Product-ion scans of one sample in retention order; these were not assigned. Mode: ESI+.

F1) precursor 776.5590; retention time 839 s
ProductMz  RA
385.3155  48.00
392.3131  100.00
416.1391  3.54
733.7389  9.74
758.5192  13.48
769.8549  3.21

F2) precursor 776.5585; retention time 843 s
ProductMz  RA
197.1477  6.31
294.2384  21.78
385.2862  39.21
392.2836  100.00
495.4555  16.55
635.6403  19.91
758.3654  17.43

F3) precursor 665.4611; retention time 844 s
ProductMz  RA
552.2542  9.28
553.1973  21.37
607.6419  3.19
608.3101  19.03
609.2344  100.00

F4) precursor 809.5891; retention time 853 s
ProductMz  RA
183.9860  100.00
185.1024  13.44
283.2918  12.07
628.5497  9.59
629.5399  10.12

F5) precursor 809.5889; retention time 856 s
ProductMz  RA
183.9522  100.00
185.0646  11.54
283.3192  4.58
284.3085  3.33
628.6249  6.55
629.6672  10.08
646.6328  4.77

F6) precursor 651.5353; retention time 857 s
ProductMz  RA
155.1173  10.81
157.1961  9.13
159.1068  9.42
161.1247  6.66
167.1099  8.00
169.0717  14.50
171.0876  17.37
173.1053  8.91
175.1690  6.32
181.0968  16.42
183.1088  10.96
185.0960  15.45
195.0801  11.58
197.1695  11.73
199.1269  13.10
201.1768  14.97
209.0962  8.92
211.1982  11.39
213.2437  13.23
221.1823  7.12
223.1959  12.37
227.2252  6.09
235.1312  6.50
239.2062  7.28
251.2368  6.35
253.2571  6.19
265.1919  10.30
267.2416  7.38
293.2501  8.29
325.3687  6.99
327.2426  7.19
341.2307  100.00
367.3203  10.53
489.4325  12.06
490.3996  6.55
633.5019  11.25

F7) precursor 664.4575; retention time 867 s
ProductMz  RA
551.2897  6.99
552.2286  22.58
607.2884  11.58
608.2528  100.00

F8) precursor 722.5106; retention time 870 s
ProductMz  RA
184.0909  5.97
209.0000  7.09
241.1818  8.18
254.9091  5.91
283.2757  100.00
309.1818  6.05
617.4000  18.36
663.0436  15.14
679.2290  22.77
704.0555  15.83
705.4954  19.41

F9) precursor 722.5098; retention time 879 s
ProductMz  RA
255.2977  35.33
283.2398  100.00
299.2727  5.31
309.3864  81.01
341.3194  21.03
468.4978  11.38
489.4182  17.05
511.2262  12.41
579.3998  14.81
617.1366  12.90
659.4546  6.56
713.8182  7.82

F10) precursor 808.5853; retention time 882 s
ProductMz  RA
183.9761  100.00
628.5096  25.95
646.5225  11.28

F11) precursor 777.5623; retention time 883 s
ProductMz  RA
294.3163  8.54
295.3673  7.55
385.2379  21.04
386.2006  23.16
392.2233  100.00
393.2397  85.84
759.4507  21.14

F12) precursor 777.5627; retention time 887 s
ProductMz  RA
294.2705  10.46
295.1750  7.90
385.1938  17.61
386.2192  26.12
392.2611  100.00
393.3497  75.73
734.4786  3.46
759.4412  27.25

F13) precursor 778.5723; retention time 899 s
ProductMz  RA
292.3256  5.95
385.3055  4.05
386.1672  3.77
389.2425  28.10
390.2551  100.00
392.3432  17.63
393.2548  21.89
394.3359  9.45
418.4737  3.05
637.5747  21.25
735.5693  3.15
760.4203  21.83

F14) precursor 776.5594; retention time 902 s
ProductMz  RA
294.3609  9.03
385.1746  24.82
392.2142  100.00
733.5189  6.32
758.4415  15.62

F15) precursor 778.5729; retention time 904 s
ProductMz  RA
292.2955  6.38
387.3374  4.31
389.2708  27.76
390.2625  100.00
392.1554  19.10
393.2390  14.73
394.3603  6.25
637.5450  24.82
760.5569  14.99

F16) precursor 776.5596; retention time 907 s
ProductMz  RA
385.1896  21.72
392.2611  100.00
733.4951  9.11
758.4960  12.41

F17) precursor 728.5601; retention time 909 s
ProductMz  RA
339.1963  18.44
390.3295  100.00
710.4218  11.64

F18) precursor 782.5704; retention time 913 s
ProductMz  RA
183.9741  100.00
264.3248  9.91
526.4214  4.82
590.4605  6.80
599.4991  10.36
601.2542  4.67
602.3975  82.76
602.9449  5.99
604.5999  7.40
620.4055  30.44
627.5059  10.47
641.6527  8.48
722.4728  5.23
723.4785  66.26

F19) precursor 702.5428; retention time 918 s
ProductMz  RA
266.1948  5.80
313.3405  3.83
339.2396  22.12
364.2150  100.00
390.2015  38.62
392.2498  3.22
684.4332  11.71

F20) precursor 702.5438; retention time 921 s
ProductMz  RA
266.2210  6.31
313.2987  4.65
339.2409  21.20
364.2102  100.00
390.2358  34.52
684.4182  11.05

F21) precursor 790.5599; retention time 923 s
ProductMz  RA
441.2724  10.77
442.7147  4.44
506.3143  20.43
508.3605  4.80
605.5341  100.00
610.4842  7.58
628.3988  6.60
649.4919  5.01
732.4551  3.60
747.1943  21.58
747.7279  9.72
773.3167  5.04

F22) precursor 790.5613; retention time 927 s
ProductMz  RA
264.2872  6.95
309.3204  3.23
406.3423  6.69
441.3365  7.19
506.2903  9.88
605.4694  100.00
610.5883  10.61
628.4952  4.69
649.4420  6.12
747.4453  29.57
772.5792  4.64

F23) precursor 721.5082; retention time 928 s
ProductMz  RA
184.0897  100.00
184.9369  38.70
269.0909  3.55
284.3513  73.24
492.2235  9.56
623.8182  3.64
675.3248  8.04
703.6867  8.81

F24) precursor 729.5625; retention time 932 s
ProductMz  RA
339.2632  11.14
340.3727  11.97
390.2687  100.00
391.2338  93.02
711.5200  17.83

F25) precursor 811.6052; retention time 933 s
ProductMz  RA
183.9928  100.00
185.1371  12.10
264.2158  3.30
630.4868  20.81
631.6595  13.60
647.5891  3.07
648.7158  8.80
649.6248  3.38
752.7026  5.13
753.5602  13.06
793.7769  4.32

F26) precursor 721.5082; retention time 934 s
ProductMz  RA
184.1015  68.85
185.0456  6.57
269.3108  8.45
283.3499  100.00
284.2610  24.52
297.3599  5.48
311.0486  3.11
584.6860  4.01
703.8580  3.81

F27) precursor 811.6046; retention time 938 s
ProductMz  RA
184.0097  100.00
185.1456  16.36
526.4109  3.05
527.4092  3.69
628.5721  3.54
630.5784  19.76
631.5569  14.95
648.3722  8.95
649.7477  6.09
753.5444  17.41

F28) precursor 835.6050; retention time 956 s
ProductMz  RA
506.3518  7.52
524.4635  8.81
550.3361  9.26
568.6201  3.45
672.6531  3.60
747.4294  100.00
748.4874  99.46
775.4677  23.89
776.3975  3.97

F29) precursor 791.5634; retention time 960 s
ProductMz  RA
350.2199  3.79
444.2224  4.68
465.4024  5.84
479.1414  5.29
506.1664  18.88
507.4636  13.17
605.5926  6.71
606.5593  100.00
611.8637  4.50
697.3246  4.01
716.3132  3.95
732.6494  6.82
745.4142  3.78
748.5580  25.00

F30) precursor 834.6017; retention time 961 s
ProductMz  RA
550.3619  5.34
650.5912  6.77
672.4935  3.56
693.3857  4.13
746.6909  4.18
747.4891  100.00
774.3964  53.56
775.5601  14.03

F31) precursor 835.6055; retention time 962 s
ProductMz  RA
506.4289  4.01
524.3199  4.09
525.3011  4.06
550.2626  9.85
651.6151  4.16
654.6176  6.02
672.6649  5.38
693.7664  4.68
747.4728  100.00
748.4438  97.28
774.3253  3.05
775.4171  28.27
776.5172  9.76
792.4050  3.62
816.7691  5.92

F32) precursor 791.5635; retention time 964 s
ProductMz  RA
282.3227  4.78
441.2291  16.11
469.5033  3.43
507.3175  34.94
606.4835  100.00
613.6752  4.19
628.6375  5.85
650.4489  5.36
732.5197  17.04
748.4589  19.89
767.9551  3.03

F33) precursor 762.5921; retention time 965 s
ProductMz  RA
184.0023  100.00
184.9881  33.40
186.0531  14.07

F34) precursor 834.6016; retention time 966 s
ProductMz  RA
524.4694  3.20
550.2846  4.24
649.5496  3.59
650.5688  4.23
671.6699  3.91
693.5676  3.12
746.9825  5.45
747.5275  100.00
773.3700  6.67
774.3826  51.07
775.4565  15.34

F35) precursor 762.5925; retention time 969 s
ProductMz  RA
183.9741  100.00
184.9991  35.30
186.0501  11.90
283.1658  3.01

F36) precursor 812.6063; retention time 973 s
ProductMz  RA
183.9716  100.00
185.0297  18.13
186.0346  6.31
207.9588  58.35
526.5889  3.02
605.5657  41.72
627.4931  8.79
631.6104  18.15
632.7778  3.78
633.9342  4.53
645.6219  3.96
649.4665  3.42
714.6052  24.17
725.4376  46.36
754.5106  9.94

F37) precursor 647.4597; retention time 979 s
ProductMz  RA
264.2630  6.00
291.0212  4.50
297.3458  5.80
311.2307  6.64
329.2112  8.70
347.0513  20.20
385.1683  23.17
441.2220  100.00
479.2740  3.50
535.3073  5.11
591.2971  52.83
616.3947  8.01
617.6365  3.19
628.4927  43.58
629.4446  16.49

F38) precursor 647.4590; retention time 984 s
ProductMz  RA
235.1451  3.19
264.3204  4.61
283.3074  3.72
291.0749  5.65
297.1914  3.96
311.3023  5.20
329.2263  5.47
347.1684  12.05
385.1801  19.79
441.2126  100.00
479.2568  3.70
535.3522  4.73
591.3535  49.83
616.6100  4.89
628.5039  34.81
629.4550  12.96

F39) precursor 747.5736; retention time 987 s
ProductMz  RA
184.0435  16.04
463.3620  12.39
465.2360  7.89
605.5746  16.69
606.5241  100.00
717.7676  4.54

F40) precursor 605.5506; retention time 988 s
ProductMz  RA
149.1380  6.30
151.0746  6.96
163.1327  7.42
165.0745  6.60
191.1367  3.71
247.2689  18.13
249.2114  3.52
255.2858  7.09
264.2686  33.03
265.1941  100.00
266.2361  4.01
267.1715  15.00
282.2358  3.19
321.2813  10.33
323.3486  3.34
325.2094  3.52
341.2552  6.46
531.5039  19.35
558.8887  3.40
560.3602  3.09
586.3773  15.77
587.5048  10.94

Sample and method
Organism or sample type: Mus musculus
Mass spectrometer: LTQ-FT Thermo Scientific
Treatment: fed normal chow diet
Genotype: wild type
Method: TG positive mode LC-MS, LTQ ion trap
Material: hepatocyte lipid droplets
Data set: MetaboLights MTBLS26 - GNPS Lipidomic analysis of lipid droplets from murine hepatocytes reveals distinct signatures for nutritional stress.
Tags: murine
MassIVE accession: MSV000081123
